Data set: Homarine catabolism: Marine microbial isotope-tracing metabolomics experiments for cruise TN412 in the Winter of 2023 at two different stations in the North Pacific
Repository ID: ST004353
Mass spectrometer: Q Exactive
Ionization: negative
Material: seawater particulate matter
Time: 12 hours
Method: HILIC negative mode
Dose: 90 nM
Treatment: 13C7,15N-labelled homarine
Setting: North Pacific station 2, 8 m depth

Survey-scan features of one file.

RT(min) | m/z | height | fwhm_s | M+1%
13.38 | 87.019 | 4.3e4 | 14 | -
13.38 | 61.010 | 4.3e4 | 7 | -
13.40 | 107.037 | 5.2e4 | 13 | -
13.40 | 199.073 | 4.8e4 | 13 | -
13.41 | 61.027 | 7.1e4 | 38 | -
13.41 | 123.067 | 4.2e4 | 19 | -
13.44 | 61.002 | 2.0e5 | 9 | -
13.46 | 276.989 | 1.1e5 | 11 | -
13.46 | 421.076 | 5.2e4 | 12 | -
13.48 | 122.035 | 4.2e5 | 31 | -
13.48 | 99.019 | 1.8e5 | 32 | -
13.48 | 100.984 | 1.5e5 | 146 | -
13.48 | 84.019 | 1.4e5 | 24 | -
13.48 | 135.067 | 1.2e5 | 14 | -
13.48 | 78.918 | 1.2e5 | 4 | -
13.48 | 150.030 | 1.1e5 | 15 | -
13.48 | 184.062 | 1.1e5 | 11 | -
13.48 | 228.089 | 9.2e4 | 55 | -
13.48 | 178.062 | 8.5e4 | 18 | -
13.48 | 94.040 | 8.2e4 | 13 | -
13.48 | 246.930 | 8.0e4 | 97 | -
13.48 | 146.054 | 6.2e4 | 35 | -
13.48 | 205.073 | 6.0e4 | 39 | -
13.48 | 149.054 | 5.5e4 | 27 | -
13.48 | 72.992 | 5.5e4 | 40 | -
13.48 | 255.100 | 5.1e4 | 32 | -
13.48 | 137.054 | 4.6e4 | 8 | -
13.48 | 164.057 | 4.3e4 | 7 | -
13.49 | 80.011 | 4.2e4 | 12 | -
13.49 | 101.035 | 4.2e4 | 72 | -
13.51 | 101.023 | 1.5e5 | 15 | -
13.51 | 94.004 | 7.8e4 | 52 | -
13.52 | 145.013 | 3.1e5 | 9 | -
13.52 | 61.036 | 6.7e4 | 19 | -
13.54 | 177.040 | 1.0e5 | 11 | -
13.54 | 61.004 | 4.8e4 | 13 | -
13.56 | 166.061 | 8.5e4 | 34 | -
13.56 | 185.083 | 7.9e4 | 23 | -
13.56 | 162.078 | 7.4e4 | 95 | -
13.57 | 95.024 | 2.9e5 | 121 | -
13.57 | 93.008 | 2.3e5 | 73 | -
13.57 | 98.035 | 9.0e4 | 39 | -
13.57 | 140.046 | 8.2e4 | 24 | -
13.57 | 84.044 | 7.1e4 | 30 | -
13.57 | 97.003 | 4.6e4 | 9 | -
13.57 | 100.003 | 4.5e4 | 20 | -
13.59 | 214.080 | 1.4e5 | 69 | -
13.59 | 262.907 | 4.8e4 | 62 | -
13.59 | 169.097 | 4.3e4 | 12 | -
13.60 | 134.981 | 7.5e4 | 58 | -
13.62 | 141.965 | 4.5e4 | 10 | -
13.64 | 93.045 | 6.0e4 | 67 | -
13.64 | 230.105 | 5.0e4 | 67 | -
13.64 | 172.051 | 4.8e4 | 6 | -
13.64 | 164.065 | 4.3e4 | 27 | -
13.67 | 113.035 | 9.6e4 | 86 | -
13.67 | 333.060 | 4.8e4 | 8 | -
13.68 | 76.987 | 2.8e5 | 5 | -
13.70 | 89.023 | 1.4e5 | 11 | -
13.70 | 61.027 | 6.8e4 | 5 | -
13.71 | 161.083 | 1.2e5 | 16 | -
13.71 | 108.039 | 7.9e4 | 24 | -
13.71 | 176.082 | 6.4e4 | 46 | -
13.71 | 231.049 | 5.5e4 | 10 | -
13.71 | 87.019 | 4.4e4 | 10 | -
13.73 | 212.236 | 5.3e4 | 11 | -
13.73 | 122.071 | 5.1e4 | 9 | -
13.73 | 154.995 | 4.7e4 | 7 | -
13.73 | 112.998 | 4.6e4 | 7 | -
13.74 | 61.017 | 4.3e5 | 10 | -
13.76 | 211.912 | 7.3e4 | 12 | -
13.79 | 117.020 | 6.1e4 | 22 | -
13.79 | 151.050 | 5.7e4 | 59 | -
13.79 | 237.089 | 4.6e4 | 30 | -
13.79 | 137.071 | 4.4e4 | 23 | -
13.81 | 191.093 | 7.6e4 | 91 | -
13.81 | 239.105 | 4.7e4 | 41 | -
13.84 | 175.024 | 2.1e5 | 10 | -
13.85 | 177.041 | 4.7e4 | 35 | -
13.87 | 66.008 | 4.6e5 | 26 | -
13.87 | 107.043 | 4.0e5 | 84 | 9
13.87 | 123.055 | 3.7e5 | 121 | -
13.87 | 107.024 | 3.4e5 | 71 | -
13.87 | 108.019 | 2.5e5 | 77 | -
13.87 | 111.055 | 2.4e5 | 69 | -
13.87 | 69.008 | 1.6e5 | 60 | -
13.87 | 222.915 | 1.3e5 | 123 | -
13.87 | 216.089 | 1.2e5 | 28 | -
13.87 | 61.002 | 1.2e5 | 11 | -
13.87 | 104.024 | 1.0e5 | 14 | -
13.87 | 96.008 | 9.7e4 | 36 | -
13.87 | 135.030 | 9.5e4 | 59 | -
13.87 | 158.046 | 9.2e4 | 23 | -
13.87 | 115.029 | 7.7e4 | 21 | -
13.87 | 243.100 | 7.1e4 | 16 | -
13.87 | 211.073 | 6.4e4 | 38 | -
13.87 | 117.045 | 6.4e4 | 32 | -
13.87 | 167.057 | 5.7e4 | 33 | -
13.87 | 200.057 | 5.2e4 | 49 | -
13.87 | 199.073 | 5.0e4 | 30 | -
13.87 | 137.054 | 5.0e4 | 19 | -
13.87 | 180.077 | 4.8e4 | 18 | -
13.87 | 229.084 | 4.8e4 | 12 | -
13.87 | 172.070 | 4.4e4 | 9 | -
13.87 | 100.003 | 4.2e4 | 38 | -
13.90 | 140.965 | 2.1e5 | 122 | -
13.90 | 219.036 | 4.3e4 | 9 | -
13.93 | 110.035 | 3.3e5 | 62 | -
13.93 | 124.051 | 2.5e5 | 83 | -
13.93 | 103.003 | 2.3e5 | 11 | -
13.93 | 152.046 | 1.1e5 | 57 | -
13.93 | 117.020 | 8.2e4 | 7 | -
13.93 | 76.003 | 7.5e4 | 75 | -
13.93 | 191.057 | 7.2e4 | 7 | -
13.93 | 61.027 | 6.8e4 | 27 | -
13.93 | 137.046 | 5.6e4 | 23 | -
13.93 | 115.014 | 4.6e4 | 47 | -
13.95 | 179.055 | 4.0e5 | 10 | -
13.95 | 177.078 | 1.9e5 | 78 | -
13.95 | 72.992 | 5.2e4 | 24 | -
13.96 | 135.944 | 1.6e5 | 63 | -
13.96 | 172.976 | 1.1e5 | 116 | -
13.96 | 188.939 | 6.5e4 | 4 | -
13.96 | 148.112 | 4.4e4 | 39 | -
13.98 | 76.990 | 1.4e5 | 216 | -
14.00 | 96.056 | 1.6e5 | 30 | -
14.00 | 115.003 | 1.2e5 | 12 | -
14.00 | 174.067 | 8.0e4 | 58 | -
14.00 | 230.105 | 7.4e4 | 6 | -
14.00 | 112.039 | 6.1e4 | 49 | -
14.00 | 84.027 | 5.5e4 | 87 | -
14.00 | 137.027 | 4.7e4 | 9 | -
14.00 | 172.051 | 4.1e4 | 26 | -
14.01 | 76.987 | 3.0e5 | 4 | -
14.01 | 162.959 | 7.9e4 | 21 | -
14.01 | 73.016 | 7.8e4 | 49 | -
14.01 | 198.956 | 6.4e4 | 53 | -
14.01 | 207.088 | 5.1e4 | 30 | -
14.01 | 135.970 | 4.3e4 | 7 | -
14.03 | 182.955 | 4.2e4 | 16 | -
14.06 | 176.046 | 4.8e4 | 57 | -
14.06 | 192.972 | 4.1e4 | 7 | -
14.07 | 79.029 | 8.9e4 | 70 | -
14.07 | 116.034 | 5.0e4 | 70 | -
14.10 | 71.013 | 5.6e4 | 58 | -
14.10 | 181.014 | 4.2e4 | 12 | -
14.14 | 241.085 | 4.5e4 | 10 | -
14.17 | 211.912 | 6.1e4 | 19 | -
14.18 | 187.062 | 1.5e5 | 68 | -
14.18 | 119.035 | 5.2e4 | 23 | -
14.20 | 61.017 | 4.0e5 | 7 | -
14.20 | 214.933 | 8.5e4 | 70 | -
14.20 | 145.013 | 5.2e4 | 10 | -
14.21 | 188.094 | 4.1e4 | 12 | -
14.23 | 158.035 | 5.2e4 | 15 | -
14.23 | 199.062 | 5.1e4 | 79 | -
14.23 | 122.071 | 4.8e4 | 24 | -
14.23 | 117.091 | 4.6e4 | 76 | -
14.23 | 142.962 | 4.6e4 | 55 | -
14.26 | 229.084 | 4.2e4 | 11 | -
14.28 | 174.974 | 4.2e4 | 37 | -
14.29 | 236.915 | 5.0e4 | 18 | -
14.29 | 244.904 | 4.7e4 | 17 | -
14.32 | 241.012 | 6.6e4 | 11 | -
14.32 | 265.910 | 4.9e4 | 9 | -
14.36 | 75.993 | 1.3e5 | 138 | -
14.36 | 201.078 | 9.1e4 | 88 | -
14.36 | 107.037 | 5.7e4 | 12 | -
14.36 | 169.051 | 5.6e4 | 92 | -
14.36 | 61.005 | 5.5e4 | 25 | -
14.39 | 180.957 | 1.8e5 | 119 | -
14.39 | 133.040 | 1.3e5 | 23 | -
14.39 | 256.891 | 6.3e4 | 14 | -
14.39 | 204.089 | 6.3e4 | 9 | -
14.39 | 253.903 | 5.1e4 | 34 | -
14.40 | 61.004 | 7.2e4 | 30 | -
14.43 | 76.987 | 2.4e5 | 4 | -
14.43 | 73.016 | 8.0e4 | 11 | -
14.46 | 156.942 | 2.2e5 | 127 | -
14.46 | 188.954 | 8.9e4 | 66 | -
14.46 | 338.896 | 5.6e4 | 53 | -
14.46 | 112.984 | 4.3e4 | 81 | -
14.48 | 148.961 | 2.3e5 | 122 | -
14.50 | 61.018 | 1.3e5 | 6 | -
14.51 | 238.949 | 8.5e4 | 85 | -
14.51 | 272.924 | 5.8e4 | 57 | -
14.53 | 117.020 | 7.1e4 | 6 | -
14.53 | 169.098 | 5.4e4 | 20 | -
14.53 | 256.911 | 4.6e4 | 45 | -
14.53 | 179.093 | 4.3e4 | 11 | -
14.54 | 61.017 | 4.1e5 | 9 | -
14.54 | 132.983 | 2.4e5 | 120 | -
14.54 | 110.024 | 5.1e4 | 52 | -
14.54 | 212.236 | 4.9e4 | 10 | -
14.54 | 191.057 | 4.1e4 | 24 | -
14.56 | 174.940 | 5.3e4 | 114 | -
14.56 | 314.881 | 4.6e4 | 36 | -
14.56 | 125.071 | 4.5e4 | 6 | -
14.59 | 100.984 | 1.3e5 | 70 | -
14.59 | 133.984 | 6.3e4 | 53 | -
